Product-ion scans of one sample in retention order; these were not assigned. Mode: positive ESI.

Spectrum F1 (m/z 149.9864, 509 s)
TOP (above 70% of base peak):
90.905
HIGH (30-70%):
108.915
MID (10-30%):
91.903,92.028,97.011,109.919,118.913,122.023,126.928
LOW (below 10%):
91.058,99.963,109.944,113.969,135.966

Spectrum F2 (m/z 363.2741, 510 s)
TOP (above 70% of base peak):
171.016
HIGH (30-70%):
155.021
MID (10-30%):
80.018,137.011,139.004,153.005,157.002,363.271
LOW (below 10%):
113.035,127.013,134.976,147.067,234.214,236.904

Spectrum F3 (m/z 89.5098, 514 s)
TOP (above 70% of base peak):
87.006
MID (10-30%):
84.004
LOW (below 10%):
74.944,85.008,86.010

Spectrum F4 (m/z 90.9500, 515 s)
TOP (above 70% of base peak):
75.499,84.503,87.508,90.952
HIGH (30-70%):
78.575,85.000

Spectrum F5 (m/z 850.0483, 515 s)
TOP (above 70% of base peak):
807.995
MID (10-30%):
230.925,236.961,245.941,247.933,248.914,263.949,319.935,320.919,337.939,563.970,675.982,808.999,850.041

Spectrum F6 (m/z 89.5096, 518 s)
TOP (above 70% of base peak):
87.007
MID (10-30%):
74.999,84.005,86.012
LOW (below 10%):
81.938

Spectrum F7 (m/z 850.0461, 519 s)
TOP (above 70% of base peak):
808.000
MID (10-30%):
245.941,246.925,451.955,563.954,675.994,808.999
LOW (below 10%):
182.975,184.077,185.949,243.949,365.996,509.684,809.996

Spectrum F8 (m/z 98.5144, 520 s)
TOP (above 70% of base peak):
87.006,90.949,96.012
MID (10-30%):
84.004,93.011
LOW (below 10%):
74.999,88.954,97.013

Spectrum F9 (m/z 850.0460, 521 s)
TOP (above 70% of base peak):
808.001
HIGH (30-70%):
245.937
MID (10-30%):
236.961,247.927,248.922,266.930,319.932,675.974,693.993,808.990
LOW (below 10%):
153.989,172.994,254.970,299.923

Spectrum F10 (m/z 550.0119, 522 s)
TOP (above 70% of base peak):
133.974
HIGH (30-70%):
247.937
MID (10-30%):
90.950,115.963,118.065,169.003,212.919,229.920,236.962,243.943,246.919,321.922,344.933,526.987

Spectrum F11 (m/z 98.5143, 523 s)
TOP (above 70% of base peak):
87.006,96.011
HIGH (30-70%):
90.951
MID (10-30%):
93.009,95.013
LOW (below 10%):
84.007,84.910,86.008,86.930,88.956,92.948,92.967,97.013

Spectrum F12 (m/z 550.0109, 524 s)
TOP (above 70% of base peak):
133.973
HIGH (30-70%):
90.950,92.950,108.960,115.962,247.935
MID (10-30%):
113.961,126.096,151.982,202.964,259.944,262.941,311.290,469.052

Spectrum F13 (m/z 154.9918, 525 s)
TOP (above 70% of base peak):
90.950
HIGH (30-70%):
108.958
MID (10-30%):
98.943,114.953,118.946,126.976,131.978,133.957,150.968,151.976
LOW (below 10%):
103.953,144.983,148.960,149.171

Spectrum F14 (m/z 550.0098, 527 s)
TOP (above 70% of base peak):
133.973
HIGH (30-70%):
74.934,151.983,176.064,247.931,526.987
MID (10-30%):
102.122,115.958,185.953,198.099,246.931,321.924,433.946,533.230

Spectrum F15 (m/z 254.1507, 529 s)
TOP (above 70% of base peak):
83.050,175.009
HIGH (30-70%):
100.968,156.997,172.992,237.009
MID (10-30%):
82.960,138.984,144.995,167.004,177.008,191.004,217.996,242.011

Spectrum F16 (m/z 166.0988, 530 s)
TOP (above 70% of base peak):
124.091
HIGH (30-70%):
83.062
MID (10-30%):
84.962
LOW (below 10%):
83.934,116.970,126.111,133.975,148.089,149.065

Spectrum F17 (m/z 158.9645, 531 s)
TOP (above 70% of base peak):
90.951
MID (10-30%):
97.972,100.946,107.951,108.962,111.949,112.961,115.984,116.059,125.004,129.978,131.972,134.009,146.964

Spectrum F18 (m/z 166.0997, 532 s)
TOP (above 70% of base peak):
124.088
MID (10-30%):
83.062,84.965
LOW (below 10%):
82.925,84.046,87.049,90.904,99.949,101.942,107.068,111.938,125.075,125.094,166.099

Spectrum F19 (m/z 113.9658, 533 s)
TOP (above 70% of base peak):
90.950
HIGH (30-70%):
108.961
LOW (below 10%):
100.946

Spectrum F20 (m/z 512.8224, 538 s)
TOP (above 70% of base peak):
256.263
HIGH (30-70%):
283.263,381.808
MID (10-30%):
88.079,118.948,179.094,234.020,246.922,319.022,326.823,336.807,339.866,346.738,478.960

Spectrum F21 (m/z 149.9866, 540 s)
TOP (above 70% of base peak):
90.906
HIGH (30-70%):
108.914
MID (10-30%):
78.999,118.910,125.964,126.924,134.063,140.954,144.983
LOW (below 10%):
107.919,122.071,131.931,144.938

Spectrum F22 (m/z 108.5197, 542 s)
TOP (above 70% of base peak):
96.012
HIGH (30-70%):
87.007,95.011
MID (10-30%):
86.008,86.108,88.956,90.905,90.951,93.004,97.857,97.955

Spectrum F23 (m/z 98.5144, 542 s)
TOP (above 70% of base peak):
96.012
HIGH (30-70%):
87.007,90.949,93.013
MID (10-30%):
74.999,84.003,85.911,86.007,88.950,94.010
LOW (below 10%):
86.089

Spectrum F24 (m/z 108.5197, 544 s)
TOP (above 70% of base peak):
96.012
HIGH (30-70%):
87.007
MID (10-30%):
80.941,84.005,86.009,86.975,90.906,90.950,93.012,95.016,105.016
LOW (below 10%):
75.000,90.934,95.986

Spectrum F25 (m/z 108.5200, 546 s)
TOP (above 70% of base peak):
87.007,96.011
HIGH (30-70%):
86.008,90.906,90.949,95.014,105.016
MID (10-30%):
75.000,78.002,84.004,98.951,99.950,104.020,106.017

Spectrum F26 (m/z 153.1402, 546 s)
TOP (above 70% of base peak):
153.141
MID (10-30%):
96.081
LOW (below 10%):
90.948,92.900,98.086,110.076,124.101,145.055

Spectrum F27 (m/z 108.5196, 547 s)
TOP (above 70% of base peak):
96.012
HIGH (30-70%):
87.005
MID (10-30%):
84.006,86.008,88.007,90.949,95.013,98.952
LOW (below 10%):
90.906,93.058,97.015,99.949,100.919,106.962

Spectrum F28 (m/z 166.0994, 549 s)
TOP (above 70% of base peak):
124.089
MID (10-30%):
83.063,166.097
LOW (below 10%):
84.963,107.062,119.952,125.091,142.975,155.976

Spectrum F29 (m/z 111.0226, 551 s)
TOP (above 70% of base peak):
96.012
HIGH (30-70%):
87.007
MID (10-30%):
90.949,97.014,105.015,106.017,108.960
LOW (below 10%):
88.007,98.011,99.950,102.960,107.015

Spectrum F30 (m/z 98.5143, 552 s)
TOP (above 70% of base peak):
96.011
HIGH (30-70%):
87.007
MID (10-30%):
84.006,90.951,93.012,94.012
LOW (below 10%):
86.010,88.006,89.935,89.955,93.040

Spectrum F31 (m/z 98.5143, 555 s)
TOP (above 70% of base peak):
84.006,96.010
HIGH (30-70%):
87.006
MID (10-30%):
75.001,93.009,95.012
LOW (below 10%):
74.936,75.999,80.910,80.949,90.951,92.951

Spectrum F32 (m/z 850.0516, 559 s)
TOP (above 70% of base peak):
808.002
HIGH (30-70%):
845.593,846.594,847.604
MID (10-30%):
91.054,92.032,95.088,175.987,227.202,236.965,245.941,299.924,693.998,809.004

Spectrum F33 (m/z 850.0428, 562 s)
TOP (above 70% of base peak):
808.001
MID (10-30%):
174.000,245.934,655.971,675.985,809.001,845.597,846.593
LOW (below 10%):
95.014,182.968,227.198,232.929,246.925,583.977

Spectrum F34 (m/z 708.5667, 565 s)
TOP (above 70% of base peak):
227.203
MID (10-30%):
228.207
LOW (below 10%):
81.072,97.105,184.075,255.236,283.262

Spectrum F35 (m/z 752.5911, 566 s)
TOP (above 70% of base peak):
227.203
MID (10-30%):
228.204
LOW (below 10%):
81.071,95.089,109.106,171.134,199.173,255.239,283.262,709.380,710.412,711.378,712.401,752.583

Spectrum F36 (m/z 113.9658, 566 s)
TOP (above 70% of base peak):
90.950
HIGH (30-70%):
89.954,108.961
MID (10-30%):
99.008,107.963
LOW (below 10%):
80.935,100.008,111.888,113.965

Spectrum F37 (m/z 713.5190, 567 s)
TOP (above 70% of base peak):
713.517
MID (10-30%):
81.073,227.205,228.207
LOW (below 10%):
90.980,111.121,142.036,159.119,214.988,229.204,283.271,284.260,362.098,487.309

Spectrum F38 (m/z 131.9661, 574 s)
TOP (above 70% of base peak):
121.968
MID (10-30%):
97.012
LOW (below 10%):
80.942,89.909,90.947,92.946,98.010,98.951,106.015,107.016,115.963,126.967

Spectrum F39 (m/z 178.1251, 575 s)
TOP (above 70% of base peak):
91.056
MID (10-30%):
95.066,119.054
LOW (below 10%):
92.057,94.904,95.091,96.902,109.078,118.944,126.973,135.053,135.096,149.074,151.025

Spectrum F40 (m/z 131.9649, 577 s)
TOP (above 70% of base peak):
121.968
MID (10-30%):
97.011,98.952,131.963
LOW (below 10%):
80.942,86.005,89.951,90.907,100.945,103.956,108.915,115.964,116.975,123.963

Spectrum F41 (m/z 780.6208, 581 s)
TOP (above 70% of base peak):
227.203
HIGH (30-70%):
255.234
MID (10-30%):
256.232
LOW (below 10%):
85.103,87.046,95.088,184.071,199.171,228.207,283.267,694.000,694.992,780.620

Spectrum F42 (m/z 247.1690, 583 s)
TOP (above 70% of base peak):
124.090
MID (10-30%):
83.065,107.061,148.088
LOW (below 10%):
94.947,96.071,116.974,120.055,125.092,133.962,136.078,189.116,206.143,230.183

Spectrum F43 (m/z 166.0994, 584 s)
TOP (above 70% of base peak):
124.089
MID (10-30%):
83.064,166.099
LOW (below 10%):
84.045,125.082

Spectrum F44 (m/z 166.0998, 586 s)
TOP (above 70% of base peak):
124.089
MID (10-30%):
83.063,84.049
LOW (below 10%):
109.045,125.073,166.102

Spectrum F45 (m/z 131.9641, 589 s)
TOP (above 70% of base peak):
121.968
MID (10-30%):
97.012,131.964
LOW (below 10%):
80.943,86.099,88.007,98.950,106.016,107.950,108.915,115.968,123.970

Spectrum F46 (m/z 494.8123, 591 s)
TOP (above 70% of base peak):
226.894,314.821
HIGH (30-70%):
287.831,318.789,326.821,336.803,354.818,363.793
MID (10-30%):
208.883,209.893,215.902,254.889,285.822,288.840

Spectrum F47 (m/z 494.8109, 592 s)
TOP (above 70% of base peak):
226.895,318.791,489.810
HIGH (30-70%):
336.808,381.805
MID (10-30%):
219.871,224.899,278.801,298.824,304.820,307.827,316.801,326.820,426.803

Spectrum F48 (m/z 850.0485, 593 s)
TOP (above 70% of base peak):
808.003
MID (10-30%):
210.922,243.932,245.938,283.275,440.006,543.967,655.976,676.009,809.010,846.592
LOW (below 10%):
299.061,411.948,563.980

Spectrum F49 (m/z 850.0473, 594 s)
TOP (above 70% of base peak):
808.002
MID (10-30%):
212.921,227.200,255.235,451.953,675.985,808.997,850.053
LOW (below 10%):
175.993,319.920,655.972,693.990,807.925,808.072

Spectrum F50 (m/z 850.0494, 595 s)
TOP (above 70% of base peak):
808.005
HIGH (30-70%):
227.202,245.937,255.240,809.010
MID (10-30%):
175.990,283.263,299.931,317.936,319.938,339.942,431.947,563.976,846.605

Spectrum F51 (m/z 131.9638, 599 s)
TOP (above 70% of base peak):
121.968
MID (10-30%):
98.953,106.017
LOW (below 10%):
80.942,97.015,98.009,115.966,116.973,122.973,123.964,131.961

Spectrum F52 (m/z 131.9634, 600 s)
TOP (above 70% of base peak):
121.967
MID (10-30%):
98.953,106.016
LOW (below 10%):
80.942,82.940,85.044,90.938,97.012,116.969,121.926,131.965

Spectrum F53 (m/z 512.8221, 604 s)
TOP (above 70% of base peak):
197.013,232.995,247.011
HIGH (30-70%):
91.060,198.996,213.008,226.900,308.814,314.823
MID (10-30%):
197.895,215.036,264.812,379.802,444.810

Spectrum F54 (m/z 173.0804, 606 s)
TOP (above 70% of base peak):
148.980
MID (10-30%):
89.906,90.051,105.043,110.915,120.962,130.065,130.932,133.064,144.081,145.016,146.940,158.976,173.083

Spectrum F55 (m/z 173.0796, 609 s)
TOP (above 70% of base peak):
148.980
MID (10-30%):
86.062,89.907,92.901,125.001,132.930,139.074,143.065,144.934,149.943,150.978,157.076,173.077
LOW (below 10%):
86.098

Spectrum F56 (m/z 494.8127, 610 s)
TOP (above 70% of base peak):
226.897
HIGH (30-70%):
274.803,287.834,336.804,354.814,381.807,426.796,471.796
MID (10-30%):
214.891,254.887,283.819,309.820,318.795,331.818

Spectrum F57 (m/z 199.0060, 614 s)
TOP (above 70% of base peak):
148.979
MID (10-30%):
81.073,95.052,95.973,108.046,108.954,112.076,128.951,129.984,138.127,148.115,150.974
LOW (below 10%):
149.896,183.086

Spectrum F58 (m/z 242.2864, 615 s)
TOP (above 70% of base peak):
129.049
HIGH (30-70%):
113.019
MID (10-30%):
110.916,111.033,113.004,114.992,115.012,117.050,122.961,145.099,177.005,211.063,225.170
LOW (below 10%):
130.042

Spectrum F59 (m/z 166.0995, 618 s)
TOP (above 70% of base peak):
124.089
MID (10-30%):
83.062,84.048
LOW (below 10%):
80.053,125.073,148.086,166.101

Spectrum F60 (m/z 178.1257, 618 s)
TOP (above 70% of base peak):
91.055
MID (10-30%):
94.899,109.054,119.050,119.068,124.077,130.919,135.071,135.109,153.942,178.123
LOW (below 10%):
121.061,150.068

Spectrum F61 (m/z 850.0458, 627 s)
TOP (above 70% of base peak):
808.003
MID (10-30%):
92.033,95.013,227.206,243.947,245.942,247.936,255.230,283.262,359.938,694.002,809.008,846.595
LOW (below 10%):
228.207

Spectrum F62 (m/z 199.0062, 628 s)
TOP (above 70% of base peak):
148.980
MID (10-30%):
117.007,121.970,150.979
LOW (below 10%):
96.082,97.009,102.091,112.041,152.918,158.967,173.118,174.990

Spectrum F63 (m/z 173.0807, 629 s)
TOP (above 70% of base peak):
148.978
HIGH (30-70%):
150.977,173.084
MID (10-30%):
128.932,158.977
LOW (below 10%):
89.038,89.909,125.068,131.086,132.086,149.048,149.980,151.936,160.085

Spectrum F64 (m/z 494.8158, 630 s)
TOP (above 70% of base peak):
226.894
HIGH (30-70%):
264.822,309.817,326.814,354.815,381.801
MID (10-30%):
216.902,287.829,288.836,300.826,314.817,328.818,426.795,489.801

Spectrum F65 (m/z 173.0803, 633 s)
TOP (above 70% of base peak):
148.978
MID (10-30%):
90.948,91.902,92.905,110.919,130.084,134.071,134.099,148.944,157.087
LOW (below 10%):
89.037,121.969,167.954

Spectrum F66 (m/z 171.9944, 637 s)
TOP (above 70% of base peak):
148.979
MID (10-30%):
99.048,130.056,134.063,143.064,144.016,149.085,149.982,150.976,157.091,165.955
LOW (below 10%):
150.962,154.063,171.994

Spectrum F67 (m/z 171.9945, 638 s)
TOP (above 70% of base peak):
148.978
MID (10-30%):
158.979
LOW (below 10%):
84.092,117.057,127.054

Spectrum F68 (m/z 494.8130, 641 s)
TOP (above 70% of base peak):
226.896,308.811,336.800
HIGH (30-70%):
198.895,214.894,254.889,264.817,309.816,326.820,332.825,337.801,354.815,426.803,489.815

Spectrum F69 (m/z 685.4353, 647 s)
TOP (above 70% of base peak):
685.436
LOW (below 10%):
251.052,327.078,328.081,383.140,440.216,496.271,497.276,552.345,553.338,608.395,609.402,665.462,682.723

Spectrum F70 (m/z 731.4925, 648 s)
TOP (above 70% of base peak):
495.262,686.439,687.443
HIGH (30-70%):
251.046,307.104,327.080,383.145,439.211,607.390,731.493
MID (10-30%):
216.062,281.251,449.842,663.455

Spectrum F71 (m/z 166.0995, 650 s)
TOP (above 70% of base peak):
124.089
MID (10-30%):
83.063,84.047,125.090
LOW (below 10%):
107.064,148.084,149.090,166.099

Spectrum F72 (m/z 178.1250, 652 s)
TOP (above 70% of base peak):
91.056
MID (10-30%):
80.933,107.076,108.982,119.055,120.081,137.108,149.119,151.059
LOW (below 10%):
93.060,122.083,153.940,163.056

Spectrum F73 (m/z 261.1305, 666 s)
TOP (above 70% of base peak):
261.131
MID (10-30%):
118.039
LOW (below 10%):
79.054,102.945,138.990,139.068,176.103,191.904,221.875,259.118

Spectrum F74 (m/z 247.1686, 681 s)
TOP (above 70% of base peak):
124.090
MID (10-30%):
83.063,148.090
LOW (below 10%):
106.070,107.060,115.008,133.057,133.106,151.977,165.116,176.986,188.136,189.113,228.233

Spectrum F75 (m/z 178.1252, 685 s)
TOP (above 70% of base peak):
91.056
HIGH (30-70%):
119.052
MID (10-30%):
106.048,107.073,116.973,120.054,120.083,131.963,134.092,135.106,136.093,137.107,148.931,160.995

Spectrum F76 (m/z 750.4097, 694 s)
TOP (above 70% of base peak):
709.380
HIGH (30-70%):
693.349,710.383,711.379
MID (10-30%):
147.118,219.094,271.078,331.147,333.069,471.152,694.354,695.348,712.385
LOW (below 10%):
489.166

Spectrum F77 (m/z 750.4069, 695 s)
TOP (above 70% of base peak):
709.381
HIGH (30-70%):
693.349,710.384,711.381
MID (10-30%):
147.119,219.095,271.077,317.038,331.147,333.068,471.154,487.180,694.353,695.348

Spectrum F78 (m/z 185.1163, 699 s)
TOP (above 70% of base peak):
116.973
HIGH (30-70%):
117.979
MID (10-30%):
135.989,162.994
LOW (below 10%):
84.046,88.077,118.965,126.950,128.072,130.064,132.044,139.992,155.986,161.972

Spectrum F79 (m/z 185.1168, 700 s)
TOP (above 70% of base peak):
116.974
HIGH (30-70%):
117.981,162.995
MID (10-30%):
135.982,185.115
LOW (below 10%):
83.062,102.958,125.092

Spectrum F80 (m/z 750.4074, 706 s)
TOP (above 70% of base peak):
709.381
HIGH (30-70%):
693.348,710.387,711.388
MID (10-30%):
219.096,227.202,271.075,331.148,387.210,471.153,487.182,694.348,695.350,712.382

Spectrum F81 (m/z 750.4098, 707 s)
TOP (above 70% of base peak):
709.378
HIGH (30-70%):
693.347,710.383,711.378
MID (10-30%):
147.120,227.201,331.147,333.073,694.353,712.379
LOW (below 10%):
191.146,471.155,487.187,505.185

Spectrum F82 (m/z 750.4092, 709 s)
TOP (above 70% of base peak):
709.380
HIGH (30-70%):
693.349,711.380
MID (10-30%):
331.149,471.151,694.358,710.384,712.384
LOW (below 10%):
147.118,223.151,227.204,333.071,387.218,473.154

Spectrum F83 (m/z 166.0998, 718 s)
TOP (above 70% of base peak):
124.089
MID (10-30%):
83.063,166.099
LOW (below 10%):
84.048,107.063,125.071,125.091

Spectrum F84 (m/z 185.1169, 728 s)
TOP (above 70% of base peak):
116.974
MID (10-30%):
117.983,162.994
LOW (below 10%):
81.074,90.942,97.974,112.951,117.962,118.973,121.052,132.156,134.979,148.962,185.118

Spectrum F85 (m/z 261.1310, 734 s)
TOP (above 70% of base peak):
261.132
MID (10-30%):
121.951,122.098,138.104,139.087,188.060,219.130
LOW (below 10%):
185.041,189.152,204.168

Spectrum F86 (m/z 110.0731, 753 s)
TOP (above 70% of base peak):
96.013
HIGH (30-70%):
87.006
MID (10-30%):
80.944,90.955,95.014,97.012,110.072
LOW (below 10%):
105.017

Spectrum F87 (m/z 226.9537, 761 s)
TOP (above 70% of base peak):
116.974
HIGH (30-70%):
107.062
MID (10-30%):
80.949,90.979,96.072,108.963,110.082,112.078,118.962,118.973,121.040,126.975,139.997,143.961

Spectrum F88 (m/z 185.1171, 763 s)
TOP (above 70% of base peak):
116.974
MID (10-30%):
93.961,94.966,117.981
LOW (below 10%):
102.956,112.955,118.969,121.108,131.038,132.977,134.982,135.989,142.099,148.064

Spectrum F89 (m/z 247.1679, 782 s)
TOP (above 70% of base peak):
124.090
MID (10-30%):
83.062,148.088
LOW (below 10%):
84.051,93.057,108.063,120.052,125.089,147.984,150.978,165.115,188.124,206.140,247.167

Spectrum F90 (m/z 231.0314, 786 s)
TOP (above 70% of base peak):
148.979
HIGH (30-70%):
148.088
MID (10-30%):
86.097,107.078,121.968,149.072,149.986,171.997,175.038,189.116,203.058,215.158
LOW (below 10%):
137.070,173.113

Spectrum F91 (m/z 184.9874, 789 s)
TOP (above 70% of base peak):
116.974
MID (10-30%):
93.957,102.955,108.963,108.982,117.982,121.969,127.977,162.994
LOW (below 10%):
82.107,136.980,148.962,159.094,162.860

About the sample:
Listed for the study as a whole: Mus musculus, Trypanosoma cruzi
Instrument: maXis
Study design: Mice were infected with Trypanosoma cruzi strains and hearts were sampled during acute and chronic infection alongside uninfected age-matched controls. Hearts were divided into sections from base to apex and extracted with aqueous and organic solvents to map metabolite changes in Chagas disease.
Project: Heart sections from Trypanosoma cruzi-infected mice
